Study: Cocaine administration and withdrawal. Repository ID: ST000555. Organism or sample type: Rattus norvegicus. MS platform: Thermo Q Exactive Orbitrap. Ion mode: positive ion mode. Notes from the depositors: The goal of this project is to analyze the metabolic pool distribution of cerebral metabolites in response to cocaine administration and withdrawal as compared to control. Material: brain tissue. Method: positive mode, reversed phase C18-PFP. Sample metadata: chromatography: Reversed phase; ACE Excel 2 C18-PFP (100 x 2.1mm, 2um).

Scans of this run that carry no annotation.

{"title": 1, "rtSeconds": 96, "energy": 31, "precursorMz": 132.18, "data": [[86.28, 100]]}

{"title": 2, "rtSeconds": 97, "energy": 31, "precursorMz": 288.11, "data": [[153.08, 1], [270.11, 100]]}

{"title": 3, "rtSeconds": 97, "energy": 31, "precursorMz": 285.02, "data": [[153.17, 100]]}

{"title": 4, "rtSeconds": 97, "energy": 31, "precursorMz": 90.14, "data": [[57.16, 2], [58.23, 3], [59.02, 2], [59.66, 2], [60.65, 3], [61.45, 39], [62.20, 47], [71.27, 3], [72.08, 100], [73.27, 1]]}

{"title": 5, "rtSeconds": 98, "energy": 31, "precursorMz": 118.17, "data": [[72.11, 100], [100.05, 2]]}

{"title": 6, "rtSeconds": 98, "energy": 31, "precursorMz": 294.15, "data": [[276.18, 100]]}

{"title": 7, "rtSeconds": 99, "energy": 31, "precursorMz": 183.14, "data": [[105.08, 5], [109.14, 2], [123.13, 3], [126.17, 5], [134.19, 9], [135.15, 16], [136.10, 11], [137.14, 6], [140.07, 2], [147.14, 2], [151.15, 4], [154.25, 6], [155.08, 100], [156.09, 6], [163.98, 9], [165.07, 14], [166.15, 3], [183.14, 2]]}

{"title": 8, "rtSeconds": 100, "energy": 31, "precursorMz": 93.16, "data": [[57.16, 12], [75.06, 100]]}

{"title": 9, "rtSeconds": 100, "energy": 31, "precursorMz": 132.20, "data": [[86.23, 100]]}

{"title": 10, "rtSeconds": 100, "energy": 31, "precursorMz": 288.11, "data": [[270.12, 100]]}

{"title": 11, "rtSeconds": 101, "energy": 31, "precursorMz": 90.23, "data": [[59.96, 1], [61.05, 11], [61.94, 58], [72.15, 100], [73.16, 4], [90.20, 2]]}

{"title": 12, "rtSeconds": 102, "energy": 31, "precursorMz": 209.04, "data": [[94.12, 1], [163.22, 2], [192.03, 100]]}

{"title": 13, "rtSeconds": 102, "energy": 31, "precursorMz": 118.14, "data": [[72.12, 100], [100.07, 2]]}

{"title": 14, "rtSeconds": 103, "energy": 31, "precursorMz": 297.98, "data": [[152.20, 100]]}

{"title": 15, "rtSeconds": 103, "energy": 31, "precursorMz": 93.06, "data": [[57.15, 13], [75.06, 100]]}

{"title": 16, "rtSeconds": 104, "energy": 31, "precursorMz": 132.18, "data": [[86.14, 100]]}

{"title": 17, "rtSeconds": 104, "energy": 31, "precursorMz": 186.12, "data": [[104.16, 9], [110.05, 63], [111.14, 10], [120.08, 9], [123.10, 19], [126.12, 8], [128.93, 7], [139.09, 21], [140.08, 18], [143.00, 13], [149.13, 9], [151.04, 12], [157.02, 25], [158.07, 12], [167.08, 100], [168.08, 46], [169.00, 95], [170.03, 54]]}

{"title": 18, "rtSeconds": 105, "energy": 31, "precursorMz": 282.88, "data": [[137.04, 100], [236.09, 2], [237.05, 1], [239.14, 1], [265.04, 1], [266.12, 2]]}

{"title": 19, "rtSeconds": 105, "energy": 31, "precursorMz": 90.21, "data": [[57.13, 2], [58.22, 1], [60.85, 13], [61.97, 72], [72.04, 100], [73.21, 5], [90.14, 6]]}

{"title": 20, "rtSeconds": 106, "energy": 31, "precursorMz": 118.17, "data": [[72.13, 100], [100.11, 1]]}

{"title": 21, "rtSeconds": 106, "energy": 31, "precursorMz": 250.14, "data": [[136.07, 100], [137.08, 6], [206.12, 1], [223.03, 1], [231.01, 2], [232.09, 4]]}

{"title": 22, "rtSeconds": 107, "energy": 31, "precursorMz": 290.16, "data": [[120.20, 1], [171.10, 3], [272.15, 100]]}

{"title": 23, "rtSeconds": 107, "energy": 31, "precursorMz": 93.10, "data": [[57.16, 9], [75.06, 100]]}

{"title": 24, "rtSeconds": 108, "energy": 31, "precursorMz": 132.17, "data": [[86.24, 100]]}

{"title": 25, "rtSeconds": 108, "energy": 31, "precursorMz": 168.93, "data": [[70.11, 7], [107.15, 7], [109.20, 4], [111.11, 3], [112.15, 2], [122.07, 3], [123.13, 14], [125.12, 2], [126.10, 2], [127.18, 2], [133.14, 2], [137.04, 21], [140.04, 19], [141.11, 41], [150.23, 15], [151.10, 100], [152.20, 7], [159.68, 2]]}

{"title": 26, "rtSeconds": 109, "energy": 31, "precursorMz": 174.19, "data": [[126.32, 1], [127.20, 19], [128.20, 100], [156.09, 2], [157.08, 3]]}

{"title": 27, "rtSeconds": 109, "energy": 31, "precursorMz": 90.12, "data": [[54.82, 1], [60.21, 3], [61.43, 34], [62.10, 45], [70.71, 1], [72.03, 100], [73.15, 2]]}

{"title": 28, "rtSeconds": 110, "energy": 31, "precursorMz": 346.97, "data": [[128.19, 5], [174.16, 100]]}

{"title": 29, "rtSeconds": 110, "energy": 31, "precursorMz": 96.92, "data": [[55.31, 14], [69.24, 13], [79.16, 100]]}

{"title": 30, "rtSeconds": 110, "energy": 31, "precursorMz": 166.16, "data": [[120.11, 100], [149.05, 3]]}
